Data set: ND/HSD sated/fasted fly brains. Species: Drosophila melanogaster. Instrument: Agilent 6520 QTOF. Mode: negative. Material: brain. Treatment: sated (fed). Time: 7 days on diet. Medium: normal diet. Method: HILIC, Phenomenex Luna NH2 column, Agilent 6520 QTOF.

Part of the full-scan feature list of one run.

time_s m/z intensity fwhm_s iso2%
972 238.892 9.1e2 19 -
973 342.825 1.8e3 74 -
973 270.932 9.3e2 11 -
974 270.874 1.0e3 5 -
974 286.908 9.7e2 25 -
976 222.887 1.5e3 59 -
976 294.883 8.7e2 7 -
977 254.877 1.8e3 20 -
978 156.912 1.2e3 46 -
978 358.799 9.6e2 39 -
979 190.898 1.1e3 72 -
979 691.980 8.2e2 6 -
982 269.065 1.4e3 12 -
982 248.871 1.3e3 14 -
982 246.900 1.0e3 42 -
982 198.903 8.0e2 6 -
984 366.844 1.0e3 31 -
984 60.994 9.1e2 55 -
984 171.137 8.7e2 9 -
984 230.914 8.7e2 6 -
987 150.940 1.1e3 18 -
987 382.817 1.1e3 44 -
988 254.879 1.4e3 13 -
988 464.765 8.3e2 23 -
989 134.973 1.2e3 8 -
989 234.922 8.6e2 24 -
990 198.903 9.2e2 17 -
991 248.868 1.2e3 9 -
991 336.898 9.0e2 12 -
992 326.852 1.6e3 7 -
994 276.854 1.7e3 83 -
994 230.858 8.7e2 23 -
994 198.956 8.3e2 7 -
995 114.926 2.2e3 114 -
996 286.906 8.6e2 13 -
997 1002.920 9.7e2 111 -
1000 188.937 2.8e3 26 -
1000 236.862 2.7e3 105 -
1000 326.850 2.0e3 39 -
1000 196.912 1.3e3 19 -
1000 212.902 9.5e2 15 -
1001 174.948 1.9e3 29 -
1002 156.945 1.4e3 7 -
1003 156.914 1.1e3 8 -
1005 182.058 9.8e2 10 -
1006 96.970 8.3e2 22 -
1007 242.079 9.0e2 23 -
1008 168.043 1.1e3 21 -
1008 398.791 8.2e2 27 -
1011 292.892 1.4e3 6 -
1012 155.946 1.5e3 55 -
1012 278.853 1.2e3 24 -
1013 310.881 1.6e3 13 -
1013 238.888 9.4e2 11 -
1014 210.915 2.3e3 12 -
1014 222.887 1.2e3 51 -
1015 176.930 8.3e2 12 -
1016 174.953 1.8e3 31 -
1016 171.138 8.6e2 101 -
1016 196.911 8.1e2 7 -
1018 445.052 1.8e3 12 -
1018 156.942 1.4e3 12 -
1018 283.266 8.9e2 38 -
1020 274.104 1.5e3 11 -
1020 150.940 9.8e2 6 -
1021 254.877 1.4e3 23 -
1024 234.920 1.0e3 26 -
1025 192.955 1.0e3 19 -
1025 180.938 9.9e2 19 -
1032 260.882 1.3e3 9 -
1032 161.993 1.3e3 6 -
1032 78.960 1.1e3 13 -
1033 198.905 8.6e2 33 -
1033 217.985 8.1e2 14 -
1034 248.870 1.3e3 74 -
1034 276.858 1.1e3 13 -
1035 188.937 2.5e3 39 -
1035 310.888 1.3e3 17 -
1035 156.913 9.4e2 34 -
1035 180.941 8.9e2 7 -
1035 283.263 8.4e2 33 -
1036 192.902 2.3e3 75 -
1036 173.102 9.2e2 9 -
1036 358.797 8.0e2 26 -
1037 174.952 2.1e3 16 -
1037 156.946 1.7e3 33 -
1037 150.938 1.3e3 66 -
1038 254.879 1.2e3 12 -
1039 270.873 1.5e3 6 -
1039 293.888 8.9e2 13 -
1041 286.909 1.1e3 11 -
1042 210.914 2.6e3 133 -
1042 270.877 1.3e3 14 -
1042 192.953 8.7e2 26 -
1042 238.895 8.6e2 11 -
1044 253.068 1.2e3 12 -
1044 350.049 9.2e2 15 -
1048 156.943 1.5e3 22 -
1051 278.850 8.6e2 25 -
1052 276.856 1.0e3 25 -
1056 234.922 1.3e3 24 -
1059 258.038 3.2e3 12 -
1059 173.102 1.1e3 8 -
1059 171.004 9.6e2 11 -
1060 280.019 9.0e2 11 -
1061 214.910 1.0e3 9 -
1062 254.882 9.4e2 10 -
1066 691.976 9.0e2 51 -
1072 212.910 8.3e2 38 -
1077 286.909 1.8e3 27 -
1077 288.906 8.7e2 26 -
1077 283.263 8.3e2 29 -
1078 210.916 2.0e3 34 -
1078 254.957 8.2e2 21 -
1079 248.971 1.3e3 19 -
1080 336.900 1.7e3 9 -
1080 196.906 1.4e3 63 -
1080 255.232 1.3e3 81 -
1080 236.863 1.1e3 9 -
1081 214.912 1.0e3 12 -
1083 293.891 1.2e3 12 -
1084 294.892 1.1e3 12 -
1084 152.934 9.1e2 12 -
1085 173.108 9.6e2 12 -
1088 560.142 1.3e3 12 -
1088 214.917 1.1e3 7 -
1090 150.935 1.0e3 10 -
1091 370.867 1.3e3 23 -
1092 294.888 1.2e3 53 -
1094 173.957 3.3e3 105 -
1094 156.947 2.5e3 74 -
1097 412.823 8.6e2 17 -
1099 321.088 9.7e2 6 -
1100 328.059 1.6e3 18 -
1100 396.862 1.1e3 25 -
1100 274.881 9.9e2 32 -
1103 257.923 9.2e2 6 -
1103 321.086 9.0e2 11 -
1104 192.904 1.2e3 23 -
1104 1000.934 8.2e2 8 -
1105 294.893 1.7e3 7 -
1111 155.947 2.1e3 106 -
1113 150.937 1.3e3 33 -
1113 247.046 8.3e2 11 -
1114 233.924 3.4e3 39 -
1114 274.882 1.2e3 21 -
1114 335.902 8.7e2 40 -
1114 430.836 8.4e2 21 -
1115 214.914 1.7e3 35 -
1115 352.858 1.5e3 51 -
1116 234.923 2.7e3 39 -
1116 364.889 2.6e3 19 -
1117 293.891 1.7e3 37 -
1117 287.911 1.2e3 12 -
1117 442.867 9.0e2 15 -
1119 370.868 2.2e3 35 -
1120 288.909 2.5e3 28 -
1120 208.934 2.0e3 16 -
1120 366.986 1.6e3 9 -
1120 291.083 1.3e3 8 -
1120 164.011 1.0e3 8 -
1120 468.982 8.0e2 6 -
1121 174.955 2.8e3 88 -
1121 294.890 1.6e3 15 -
1121 396.865 1.6e3 26 -
1121 366.886 1.4e3 13 -
1122 336.898 3.2e3 49 27
1122 254.905 9.1e2 16 -
1123 207.069 2.4e3 33 -
1123 188.939 1.8e3 16 -
1123 128.035 1.2e3 9 -
1123 275.090 8.7e2 7 -
1124 258.921 2.4e3 83 -
1124 365.986 1.3e3 9 -
1124 254.960 8.9e2 16 -
1125 345.005 1.1e3 10 -
1125 170.045 8.4e2 6 -
1127 254.955 8.2e2 12 -
1128 218.004 2.9e3 9 -
1128 71.014 2.5e3 9 -
1128 58.031 1.1e3 8 -
1128 409.026 1.0e3 7 -
1129 59.015 1.9e3 11 -
1129 233.979 1.9e3 8 -
1129 369.987 1.4e3 9 -
1129 1000.924 1.2e3 20 -
1129 415.033 9.0e2 4 -
1130 112.040 2.3e3 9 -
1130 132.032 2.2e3 8 -
1130 1041.040 2.1e3 4 -
1130 393.053 1.9e3 7 -
1130 387.044 1.8e3 8 -
1130 1002.924 1.3e3 15 -
1130 192.901 1.3e3 11 -
1130 425.983 1.0e3 14 -
1130 996.004 9.9e2 11 -
1130 691.977 9.5e2 36 -
1130 329.967 9.3e2 9 -
1130 391.969 8.3e2 10 -
1132 503.960 1.6e3 12 -
1133 161.047 8.5e2 6 -
1133 270.884 8.3e2 6 -
1137 71.022 1.6e3 8 -
1137 187.107 1.1e3 7 -
1137 140.947 9.7e2 8 -
1139 74.033 1.9e3 10 -
1139 421.081 1.3e3 9 -
1139 300.059 9.7e2 10 -
1139 283.274 9.1e2 7 -
1139 114.935 8.3e2 13 -
1141 248.984 1.9e3 13 -
1141 176.990 1.4e3 14 -
1141 152.053 9.1e2 9 -
1142 531.105 1.8e3 4 -
1142 351.025 1.1e3 9 -
1142 437.063 9.3e2 7 -
1143 96.977 3.1e3 9 -
1143 343.027 2.5e3 10 -
1143 229.023 1.2e3 8 -
1143 78.967 8.2e2 9 -
1144 525.081 1.2e3 7 -
1144 466.959 8.4e2 7 -
1145 138.949 1.8e3 17 -
1145 996.010 1.1e3 49 -
1145 337.006 1.1e3 11 -
1145 162.975 8.3e2 9 -
1146 173.965 2.8e3 18 -
1146 156.956 2.3e3 7 -
1146 122.041 1.5e3 9 -
1146 293.898 1.3e3 9 -
1146 230.020 8.6e2 4 -
1146 351.013 8.4e2 11 -
1148 310.907 2.5e3 9 -
1148 210.928 1.4e3 9 -
1148 364.898 1.1e3 9 -
1148 255.238 1.0e3 8 -
1149 168.985 1.3e3 9 -
1149 254.962 1.1e3 17 -
1150 118.947 3.0e3 6 -
1150 174.960 2.7e3 6 -
1150 155.952 2.1e3 8 -
1150 233.932 2.1e3 9 -
1150 234.929 2.0e3 13 -
1150 208.939 2.0e3 12 -
1150 352.864 1.7e3 7 -
1150 157.128 1.4e3 6 -
1150 254.911 1.1e3 11 -
1151 425.082 3.1e3 10 18
1151 274.896 2.6e3 5 -
1151 342.233 2.6e3 8 -
1151 628.058 1.9e3 7 -
1151 370.872 1.5e3 11 30
1151 335.902 1.4e3 9 -
1151 293.893 1.2e3 8 -
1152 207.076 2.3e3 12 -
1152 334.869 2.1e3 8 -
1152 176.048 1.1e3 7 -
1152 134.921 9.6e2 10 -
1152 198.963 9.3e2 18 -
1152 314.890 8.9e2 9 -
1152 447.064 8.3e2 6 -
1153 286.913 3.2e3 7 -
1153 310.902 2.3e3 7 -
1153 474.844 1.4e3 14 -
1153 143.108 9.7e2 12 -
1154 233.925 2.6e3 7 -
1154 155.947 1.9e3 9 -
1154 122.969 1.6e3 9 -
1154 364.890 1.4e3 12 -
1154 134.973 1.3e3 9 -
1154 254.955 8.2e2 8 -
1155 173.958 3.1e3 9 -
1155 396.867 2.2e3 12 -
1155 138.943 1.9e3 8 -
1155 204.914 1.5e3 10 -
1155 270.937 1.2e3 8 -
1155 270.881 1.2e3 6 -
1156 116.963 3.6e3 10 -
1156 194.940 3.4e3 11 -
1156 587.028 2.0e3 6 -
1156 156.949 1.9e3 8 -
1156 188.942 1.4e3 8 -
1156 198.955 1.2e3 5 -
1156 306.076 1.1e3 15 -
1156 287.949 8.5e2 7 -
1157 98.953 1.4e3 12 -
1157 171.066 1.4e3 4 -
1157 393.058 8.6e2 10 -
1158 207.070 2.0e3 27 -
1158 176.982 1.6e3 10 -
1158 134.046 9.6e2 5 -
1159 424.032 3.2e3 5 -
1159 360.073 2.9e3 7 -
1159 383.055 2.2e3 5 -
1159 502.007 1.7e3 5 -
1159 784.149 1.4e3 8 -
1159 384.013 1.3e3 8 -
1159 487.996 9.2e2 6 -
1159 176.044 8.3e2 9 -
1160 481.987 1.3e3 7 -
1161 481.033 2.0e3 6 -
1161 112.937 1.9e3 9 -
1161 503.998 1.0e3 5 -
1161 579.009 9.5e2 5 -
1162 202.976 8.4e2 14 -
1163 248.973 1.6e3 9 -
1164 404.939 9.3e2 8 -
1165 118.952 1.7e3 55 -
1165 353.028 1.3e3 8 -
1165 141.016 1.2e3 12 -
1165 300.952 9.9e2 12 -
1165 338.879 9.6e2 6 -
1165 158.938 8.8e2 8 -
1165 143.013 8.5e2 8 -
1167 187.000 3.2e3 11 -
1169 1041.045 9.5e2 19 -
1169 265.041 8.9e2 13 -
1170 256.896 2.4e3 18 -
1170 196.930 2.3e3 15 -
1170 178.970 9.7e2 17 -
1170 294.901 9.5e2 8 -
1171 316.882 1.3e3 10 -
1171 220.901 1.3e3 14 -
1171 358.877 1.3e3 12 -
1172 258.894 9.2e2 7 -
1173 157.124 1.6e3 133 -
1173 141.016 1.5e3 8 -
1174 492.792 1.2e3 6 -
1176 332.879 1.0e3 5 -
1176 291.083 8.3e2 8 -
1178 298.873 1.4e3 16 -
1178 354.860 1.3e3 10 -
1179 512.816 1.3e3 4 -
1180 272.870 1.4e3 24 -
1181 396.854 1.4e3 8 -
1181 291.078 1.3e3 5 -
1181 138.927 8.9e2 9 -
1182 214.938 2.3e3 52 -
1184 550.787 1.3e3 21 -
1186 256.900 2.1e3 29 -
1186 670.743 8.7e2 10 -
1187 592.767 8.7e2 20 -
1187 674.755 8.3e2 13 -
1188 456.843 2.4e3 37 -
1188 458.825 9.7e2 8 -
1188 438.830 8.7e2 28 -
1189 556.785 2.0e3 54 -
1189 570.794 2.0e3 63 -
1189 354.856 1.5e3 32 -
1189 652.788 8.7e2 6 -
1191 416.837 1.4e3 8 -
1192 532.839 3.0e3 50 -
1192 318.875 2.2e3 59 -
1192 178.963 9.4e2 16 -
1193 316.877 2.7e3 23 -
1193 554.815 1.7e3 55 -
1193 272.867 1.4e3 4 -
1193 594.750 1.2e3 44 -
1195 496.792 2.2e3 65 -
1195 456.840 2.0e3 28 -
1195 574.771 1.3e3 20 -
1195 291.031 9.4e2 42 -
1195 712.697 8.0e2 14 -
1196 175.947 2.7e3 67 -
1196 158.928 2.2e3 54 -
1196 692.716 9.9e2 48 -
1197 512.807 2.3e3 32 -
1197 592.758 1.4e3 50 -
1197 238.901 1.2e3 12 -
1197 360.875 1.1e3 24 -
1197 670.733 1.0e3 11 -
1197 258.893 9.1e2 9 -
1197 466.808 9.1e2 17 -
1197 498.808 8.6e2 30 -
1198 375.845 1.0e3 14 -
1199 548.813 3.3e3 55 -
1199 534.799 2.3e3 57 -
1199 416.843 1.5e3 26 -
1199 398.850 9.5e2 30 -
1200 428.855 3.3e3 57 -
1200 652.771 8.7e2 13 -
1200 614.739 8.4e2 33 -
1200 676.729 8.0e2 23 -
1201 474.810 2.7e3 52 -
1201 554.806 1.7e3 48 -
1201 238.904 1.3e3 34 -
1201 668.769 1.2e3 59 -
1201 408.878 9.1e2 17 -
1201 278.920 9.0e2 15 -
1202 316.876 2.7e3 25 -
1202 550.783 1.6e3 35 -
1202 358.874 1.4e3 33 -
1202 315.882 1.4e3 23 -
1202 375.851 1.0e3 9 -
1203 255.914 1.3e3 24 -
1203 478.815 1.3e3 41 -
1203 297.871 1.2e3 32 -
1203 418.851 8.5e2 13 -
1204 338.878 1.6e3 15 -
1204 292.895 1.0e3 9 -
